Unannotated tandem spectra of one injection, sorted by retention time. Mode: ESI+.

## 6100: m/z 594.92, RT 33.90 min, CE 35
```
287.04   298
432.95   999
449.10   14
```

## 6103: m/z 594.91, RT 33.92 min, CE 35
```
287.14   362
433.01   999
434.14   24
```

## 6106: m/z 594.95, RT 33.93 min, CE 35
```
287.10   284
432.99   999
449.09   20
```

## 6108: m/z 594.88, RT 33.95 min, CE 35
```
287.08   292
433.00   999
449.11   17
```

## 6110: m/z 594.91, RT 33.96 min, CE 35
```
287.06   309
433.03   999
449.08   20
```

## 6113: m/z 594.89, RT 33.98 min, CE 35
```
287.11   327
432.98   999
449.02   26
```

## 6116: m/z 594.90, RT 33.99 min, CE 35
```
287.09   301
433.03   999
448.99   14
```

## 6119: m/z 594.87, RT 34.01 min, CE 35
```
287.09   311
433.00   999
449.04   19
```

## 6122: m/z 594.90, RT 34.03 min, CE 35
```
287.16   300
433.01   999
449.10   17
```

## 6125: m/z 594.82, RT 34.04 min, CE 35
```
287.09   305
433.02   999
449.03   16
```

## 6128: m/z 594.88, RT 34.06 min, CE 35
```
287.15   285
432.97   999
449.13   16
```

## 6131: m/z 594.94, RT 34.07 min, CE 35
```
287.17   305
433.04   999
449.10   19
```

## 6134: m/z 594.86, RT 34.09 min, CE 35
```
287.12   305
433.02   999
449.13   20
```

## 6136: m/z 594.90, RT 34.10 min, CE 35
```
287.11   291
432.97   999
449.03   19
```

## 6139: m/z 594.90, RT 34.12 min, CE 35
```
287.09   330
433.00   999
449.08   20
```

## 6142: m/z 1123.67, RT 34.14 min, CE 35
```
863.48   27
864.57   20
994.56   64
995.61   46
1037.61   42
1061.79   18
1065.61   999
1066.59   628
1067.72   200
1095.61   31
1096.60   28
1105.67   229
1106.65   167
1107.71   49
```

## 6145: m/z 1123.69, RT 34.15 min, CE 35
```
863.44   25
948.65   15
994.62   69
995.68   40
1037.67   32
1038.59   23
1065.60   999
1066.66   561
1067.73   190
1095.61   27
1096.65   24
1105.65   217
1106.64   141
1107.70   55
```

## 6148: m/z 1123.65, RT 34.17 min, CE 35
```
863.38   35
864.48   14
994.54   75
995.58   32
1037.55   33
1038.61   24
1039.74   14
1065.57   999
1066.63   590
1067.60   211
1095.63   37
1105.63   223
1106.61   144
1107.68   49
```

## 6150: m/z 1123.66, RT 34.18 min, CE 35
```
863.50   20
898.60   18
948.59   17
994.58   67
995.64   43
1037.62   30
1038.56   26
1065.64   999
1066.63   632
1067.72   191
1095.64   44
1105.65   211
1106.64   169
1107.61   51
```

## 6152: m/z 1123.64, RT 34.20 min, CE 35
```
863.48   21
898.74   19
994.62   62
995.72   56
1037.64   26
1038.67   21
1061.87   17
1065.61   999
1066.64   589
1067.71   167
1095.66   32
1105.65   214
1106.68   145
1107.67   48
```

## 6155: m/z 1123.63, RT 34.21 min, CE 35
```
863.43   30
994.50   75
995.49   38
996.65   18
1037.57   40
1038.66   28
1065.58   999
1066.60   647
1067.62   187
1095.70   38
1096.64   16
1105.67   262
1106.65   146
1107.66   57
```

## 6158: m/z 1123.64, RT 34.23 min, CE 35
```
863.49   21
994.60   81
995.75   48
1037.70   41
1038.60   24
1061.65   17
1065.63   999
1066.64   559
1067.64   206
1095.63   31
1096.64   19
1105.63   245
1106.65   145
1107.70   54
```

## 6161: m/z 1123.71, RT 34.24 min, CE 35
```
863.55   22
898.53   19
994.50   65
995.54   45
1037.66   34
1038.67   29
1065.63   999
1066.64   575
1067.63   194
1095.59   38
1096.65   27
1105.62   247
1106.67   157
1107.82   52
```

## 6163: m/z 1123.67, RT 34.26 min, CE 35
```
863.49   25
994.61   83
995.65   57
1037.69   30
1038.55   20
1061.66   19
1065.68   999
1066.65   619
1067.72   209
1095.67   42
1096.72   36
1105.68   209
1106.71   159
1107.79   44
```

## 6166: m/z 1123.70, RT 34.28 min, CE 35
```
863.49   17
898.53   18
994.62   70
995.61   40
1037.54   46
1038.66   22
1065.65   999
1066.64   668
1067.57   189
1095.63   32
1096.69   22
1105.63   231
1106.62   144
1107.63   56
```

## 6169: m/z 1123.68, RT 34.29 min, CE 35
```
863.42   23
898.52   21
948.68   19
994.56   72
995.72   45
1037.61   38
1038.64   38
1065.63   999
1066.67   647
1067.76   185
1095.64   31
1105.67   257
1106.65   150
1107.69   42
```

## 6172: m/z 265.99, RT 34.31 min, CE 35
```
248.61   75
249.21   999
```

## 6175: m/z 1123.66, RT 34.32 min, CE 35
```
863.38   21
898.58   15
994.62   65
995.56   40
1037.61   42
1038.57   17
1065.65   999
1066.64   599
1067.64   170
1095.64   45
1096.66   26
1105.67   201
1106.69   142
1107.66   45
```

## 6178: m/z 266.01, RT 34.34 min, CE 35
```
249.04   999
```

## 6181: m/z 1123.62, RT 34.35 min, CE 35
```
863.45   22
864.55   21
898.54   18
994.59   64
995.67   49
1037.73   37
1061.66   14
1065.65   999
1066.64   600
1067.72   209
1095.69   36
1105.71   236
1106.70   115
1107.71   39
```

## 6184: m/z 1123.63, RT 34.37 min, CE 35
```
863.88   18
898.48   19
994.60   71
995.65   47
1037.64   32
1038.58   20
1065.62   999
1066.62   516
1067.68   183
1095.60   39
1096.69   18
1105.64   232
1106.65   150
1107.62   53
```

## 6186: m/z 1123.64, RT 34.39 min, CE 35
```
863.50   30
898.61   18
994.52   79
995.66   49
1037.76   47
1038.69   23
1065.63   999
1066.66   583
1067.73   167
1095.66   31
1096.67   21
1105.60   267
1106.64   159
1107.64   50
```

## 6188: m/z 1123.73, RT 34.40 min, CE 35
```
863.48   22
994.58   64
995.60   51
996.57   16
1037.57   40
1038.62   22
1065.60   999
1066.60   615
1067.72   195
1095.65   28
1096.60   34
1105.65   232
1106.68   174
1107.76   57
```

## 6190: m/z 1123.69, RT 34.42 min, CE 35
```
863.63   24
994.55   78
995.69   42
1037.63   26
1038.61   20
1039.66   15
1061.62   16
1065.63   999
1066.66   627
1067.77   180
1095.70   28
1105.66   233
1106.69   151
1107.77   44
```

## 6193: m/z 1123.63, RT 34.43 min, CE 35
```
863.53   27
994.59   74
995.63   45
1037.62   34
1038.56   26
1061.69   15
1065.67   999
1066.65   679
1067.67   188
1095.66   33
1096.69   19
1105.71   255
1106.66   160
1107.68   55
```

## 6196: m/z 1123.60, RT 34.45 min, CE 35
```
863.51   23
881.46   16
994.58   70
995.57   46
1037.68   35
1038.72   26
1065.66   999
1066.62   634
1067.69   178
1095.70   42
1096.72   21
1105.65   226
1106.70   133
1107.79   58
```

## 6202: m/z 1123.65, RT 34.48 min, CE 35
```
863.46   17
948.56   18
994.64   63
995.59   42
996.68   16
1037.64   31
1061.72   17
1065.60   999
1066.66   668
1067.67   175
1095.86   31
1105.70   238
1106.71   158
1107.76   38
```

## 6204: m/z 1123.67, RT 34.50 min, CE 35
```
863.45   29
864.52   18
994.56   66
995.58   46
1037.63   31
1038.70   26
1065.66   999
1066.64   616
1067.63   171
1095.62   36
1096.68   24
1105.65   216
1106.70   135
1107.75   41
```

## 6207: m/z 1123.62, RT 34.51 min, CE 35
```
863.46   24
898.52   16
994.55   78
995.66   49
1037.67   35
1038.58   34
1065.66   999
1066.67   646
1067.73   151
1095.68   36
1096.66   25
1105.61   243
1106.72   160
1107.66   47
```

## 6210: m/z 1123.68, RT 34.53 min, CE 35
```
863.38   22
864.48   21
994.51   69
995.56   41
1037.64   36
1038.69   29
1065.61   999
1066.60   593
1067.75   191
1095.65   38
1096.53   23
1105.71   235
1106.68   121
1107.65   65
```

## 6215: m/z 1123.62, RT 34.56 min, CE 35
```
863.54   22
994.56   74
995.63   52
1037.67   50
1038.74   30
1061.71   20
1065.66   999
1066.66   607
1067.76   166
1095.62   34
1096.60   26
1105.66   225
1106.64   140
1107.73   58
```

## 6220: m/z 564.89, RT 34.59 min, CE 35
```
287.10   98
419.01   71
433.02   999
434.17   11
```

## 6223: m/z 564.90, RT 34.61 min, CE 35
```
287.10   105
419.08   72
433.04   999
434.12   16
```

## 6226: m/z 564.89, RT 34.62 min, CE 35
```
287.14   103
419.02   85
433.02   999
434.20   25
```

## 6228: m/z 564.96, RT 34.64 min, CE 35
```
287.15   97
419.03   79
433.02   999
434.19   11
```

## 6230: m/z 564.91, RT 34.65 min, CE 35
```
287.13   107
419.08   73
432.97   999
434.00   35
```

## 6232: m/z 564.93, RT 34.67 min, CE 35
```
287.11   104
419.04   71
433.00   999
434.06   16
```

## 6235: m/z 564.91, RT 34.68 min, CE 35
```
287.11   98
419.12   77
433.01   999
434.15   28
```

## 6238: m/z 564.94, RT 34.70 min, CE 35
```
287.10   109
418.96   82
433.03   999
434.18   24
```

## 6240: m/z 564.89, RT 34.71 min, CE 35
```
287.15   97
419.07   69
433.03   999
434.14   17
```

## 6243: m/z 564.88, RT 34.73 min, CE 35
```
287.11   94
419.10   73
433.04   999
```

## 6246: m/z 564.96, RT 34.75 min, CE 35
```
287.11   105
419.11   62
433.01   999
434.06   59
```

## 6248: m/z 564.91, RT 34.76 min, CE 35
```
287.21   112
419.04   80
433.00   999
434.00   31
```

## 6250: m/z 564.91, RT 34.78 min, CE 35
```
287.14   100
419.14   66
433.04   999
434.02   15
```

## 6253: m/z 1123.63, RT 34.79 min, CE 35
```
863.45   28
898.56   16
994.65   77
995.64   51
1037.61   35
1038.74   31
1065.60   999
1066.63   591
1067.70   175
1095.68   38
1096.79   24
1105.64   205
1106.61   151
1107.74   55
```

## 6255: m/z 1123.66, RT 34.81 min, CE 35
```
863.46   23
864.58   23
994.60   70
995.64   55
1037.63   31
1038.65   24
1065.66   999
1066.67   659
1067.64   188
1095.88   37
1096.74   18
1105.68   230
1106.69   137
1107.78   45
```

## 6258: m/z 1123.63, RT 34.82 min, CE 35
```
863.44   28
994.59   76
995.60   50
1037.63   35
1038.74   17
1061.79   17
1065.62   999
1066.63   668
1067.62   199
1095.62   26
1096.68   16
1105.64   261
1106.68   146
1107.65   60
```

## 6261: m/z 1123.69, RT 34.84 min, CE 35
```
948.65   18
994.57   66
995.57   48
996.71   21
1037.59   33
1038.51   18
1065.62   999
1066.61   699
1067.60   220
1095.63   34
1096.59   24
1105.65   258
1106.68   175
1107.67   42
```

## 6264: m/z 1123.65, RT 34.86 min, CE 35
```
863.45   22
898.61   18
994.60   76
995.63   42
1037.64   40
1038.65   26
1065.64   999
1066.63   579
1067.70   213
1095.59   39
1096.67   25
1105.69   224
1106.63   176
1107.76   36
```

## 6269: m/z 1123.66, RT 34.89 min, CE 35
```
863.50   29
864.46   25
898.50   19
994.46   73
995.56   47
1037.65   33
1038.68   22
1065.59   999
1066.62   627
1067.69   199
1095.71   36
1105.62   209
1106.69   169
1107.79   66
```

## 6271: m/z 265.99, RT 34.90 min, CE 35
```
249.07   999
```

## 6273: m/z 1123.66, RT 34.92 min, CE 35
```
863.50   25
994.55   70
995.55   45
1037.65   39
1038.71   33
1062.65   19
1065.59   999
1066.62   636
1067.62   165
1095.61   28
1096.69   22
1105.65   236
1106.66   159
1107.74   40
```

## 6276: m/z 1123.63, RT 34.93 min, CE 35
```
863.42   35
898.57   21
994.62   78
995.68   47
1037.66   31
1038.65   23
1061.70   21
1065.63   999
1066.62   655
1067.59   190
1095.59   39
1105.63   275
1106.70   171
1107.67   46
```

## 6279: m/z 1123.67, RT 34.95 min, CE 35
```
863.51   23
898.64   18
994.56   81
995.62   26
1037.61   42
1038.75   22
1065.64   999
1066.67   628
1067.73   217
1095.70   38
1096.66   22
1105.66   235
1106.71   184
1107.77   62
```

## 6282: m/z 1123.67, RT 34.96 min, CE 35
```
863.62   19
864.54   16
898.62   18
994.58   71
995.64   38
1037.68   38
1038.66   19
1065.62   999
1066.58   618
1067.66   185
1095.67   25
1105.63   220
1106.70   127
1107.73   45
```

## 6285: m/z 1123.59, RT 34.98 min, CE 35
```
863.43   33
864.52   17
994.60   68
995.64   44
1037.65   45
1038.65   27
1065.62   999
1066.62   562
1067.66   155
1095.68   32
1096.66   32
1105.61   240
1106.66   156
1107.74   59
```

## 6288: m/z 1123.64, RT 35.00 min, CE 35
```
863.49   21
864.42   16
994.61   58
995.56   51
1037.62   29
1038.66   22
1065.67   999
1066.62   621
1067.65   181
1095.63   34
1096.61   22
1105.65   235
1106.68   160
1107.68   43
```

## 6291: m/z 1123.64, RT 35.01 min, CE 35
```
863.56   26
898.53   19
994.51   86
995.57   48
1037.67   30
1038.52   27
1065.62   999
1066.58   648
1067.72   168
1095.63   29
1096.63   32
1105.63   237
1106.67   170
1107.79   59
```

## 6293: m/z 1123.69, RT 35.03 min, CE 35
```
863.54   25
864.56   21
994.56   67
995.60   24
1037.66   39
1038.65   40
1065.62   999
1066.58   644
1067.73   182
1095.61   29
1096.61   25
1105.61   243
1106.59   159
1107.68   43
```

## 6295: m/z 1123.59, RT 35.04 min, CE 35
```
863.34   20
898.48   21
994.60   72
995.60   59
1037.61   40
1038.57   27
1065.67   999
1066.68   606
1067.71   149
1095.74   34
1096.66   24
1105.66   243
1106.69   135
1107.71   47
```

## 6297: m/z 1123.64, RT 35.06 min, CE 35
```
863.52   29
948.66   19
994.56   70
995.57   37
1037.60   25
1038.56   22
1065.64   999
1066.64   561
1067.70   197
1095.67   27
1096.71   22
1105.62   229
1106.67   170
1107.77   54
```

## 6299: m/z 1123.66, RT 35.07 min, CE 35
```
863.38   29
898.43   22
994.64   83
995.73   34
1037.71   41
1038.70   35
1065.63   999
1066.65   594
1067.70   196
1095.58   40
1096.72   27
1105.65   234
1106.67   127
1107.66   69
```

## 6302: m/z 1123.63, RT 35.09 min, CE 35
```
863.41   23
994.58   68
995.58   39
996.69   15
1037.65   43
1038.74   24
1065.60   999
1066.60   564
1067.65   215
1095.29   19
1095.90   16
1105.65   232
1106.70   148
1107.62   36
```

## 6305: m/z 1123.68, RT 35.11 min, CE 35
```
863.52   24
864.62   20
994.56   71
995.58   50
1037.69   41
1038.59   20
1065.63   999
1066.63   633
1067.61   212
1095.61   33
1096.69   16
1105.66   238
1106.66   147
1107.73   42
```

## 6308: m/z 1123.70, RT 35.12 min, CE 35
```
863.55   25
898.63   17
994.55   66
995.50   53
1037.58   34
1038.62   28
1065.58   999
1066.58   631
1067.72   192
1095.80   31
1096.77   21
1105.62   233
1106.64   148
1107.70   60
```

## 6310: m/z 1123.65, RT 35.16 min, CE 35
```
863.39   23
994.56   73
995.61   42
1037.60   26
1038.56   23
1062.81   17
1065.62   999
1066.64   615
1067.67   196
1095.53   29
1096.69   24
1105.63   245
1106.67   169
1107.74   39
```

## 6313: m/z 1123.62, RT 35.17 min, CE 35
```
863.54   25
898.55   19
994.59   88
995.68   52
1037.65   41
1038.60   23
1065.61   999
1066.57   605
1067.59   217
1095.63   29
1096.65   28
1105.68   245
1106.65   139
1107.65   45
```

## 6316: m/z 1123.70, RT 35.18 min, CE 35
```
863.61   31
994.55   82
995.57   52
996.58   13
1037.64   34
1038.67   25
1065.58   999
1066.63   603
1067.63   187
1095.60   45
1096.77   25
1105.62   231
1106.67   159
1107.68   56
```

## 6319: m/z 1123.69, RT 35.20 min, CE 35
```
863.57   19
898.46   24
994.54   87
995.57   46
1037.60   40
1038.64   21
1065.61   999
1066.61   636
1067.73   192
1095.68   44
1096.62   22
1105.64   231
1106.65   141
1107.73   57
```

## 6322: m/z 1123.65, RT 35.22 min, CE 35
```
863.56   28
898.53   25
994.59   74
995.64   56
996.67   25
1037.61   33
1038.61   28
1065.62   999
1066.67   673
1067.78   186
1095.59   28
1105.68   243
1106.68   151
1107.77   61
```

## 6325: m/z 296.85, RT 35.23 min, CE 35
```
146.99   999
165.11   41
279.10   226
```

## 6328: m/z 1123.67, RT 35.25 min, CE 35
```
863.49   20
948.63   19
994.51   64
995.56   43
1037.61   42
1038.54   25
1065.62   999
1066.65   567
1067.70   178
1095.58   28
1096.60   23
1105.61   230
1106.65   152
1107.72   50
```

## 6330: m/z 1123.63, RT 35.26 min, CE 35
```
863.47   26
994.72   67
995.65   51
1037.66   45
1038.67   19
1062.68   15
1065.67   999
1066.65   584
1067.68   200
1095.72   43
1096.68   30
1105.67   239
1106.69   155
1107.77   52
```

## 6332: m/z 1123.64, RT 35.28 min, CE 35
```
863.47   18
898.73   17
994.61   82
995.65   42
1037.70   34
1038.63   24
1065.66   999
1066.64   580
1067.64   161
1095.61   34
1096.75   19
1105.68   238
1106.69   144
1107.77   51
```

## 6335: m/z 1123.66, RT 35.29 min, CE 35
```
863.55   27
994.57   72
995.62   37
1037.63   35
1038.53   22
1061.64   16
1065.58   999
1066.64   556
1067.70   190
1095.56   33
1096.57   26
1105.60   204
1106.63   172
1107.68   55
```

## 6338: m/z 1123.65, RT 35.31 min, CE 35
```
863.40   26
898.58   22
994.54   72
995.59   36
1037.70   28
1038.65   29
1065.63   999
1066.63   601
1067.63   190
1095.62   31
1096.62   23
1105.65   267
1106.68   149
1107.79   49
```

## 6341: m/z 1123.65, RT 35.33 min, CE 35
```
863.33   27
898.59   21
994.60   74
995.60   44
1037.62   36
1038.56   29
1062.72   17
1065.65   999
1066.64   627
1067.68   221
1095.63   32
1105.64   231
1106.68   149
1107.81   52
```

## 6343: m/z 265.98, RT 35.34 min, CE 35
```
249.07   999
```

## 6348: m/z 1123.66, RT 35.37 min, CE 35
```
863.47   21
994.55   56
995.63   46
1037.68   37
1038.59   25
1061.75   14
1065.66   999
1066.64   590
1067.64   183
1095.65   33
1096.64   27
1105.70   225
1106.69   145
1107.73   37
```

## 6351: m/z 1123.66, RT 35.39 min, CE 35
```
863.50   23
994.52   61
995.61   52
1037.65   30
1038.67   33
1061.68   18
1065.58   999
1066.63   645
1067.59   178
1095.61   43
1096.67   20
1105.65   227
1106.62   139
1107.72   46
```

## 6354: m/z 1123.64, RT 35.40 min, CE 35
```
863.44   26
898.50   17
994.58   69
995.64   51
1037.66   36
1038.63   23
1065.65   999
1066.62   595
1067.61   164
1095.63   34
1096.63   20
1105.68   228
1106.69   134
1107.73   58
```

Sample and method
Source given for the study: Lotus japonicus
Mass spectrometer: LTQ-FT (Thermo Fisher Scientific)
Sample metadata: organism: Lotus japonicus; tissue: leaf; ecotype: MG-20
Data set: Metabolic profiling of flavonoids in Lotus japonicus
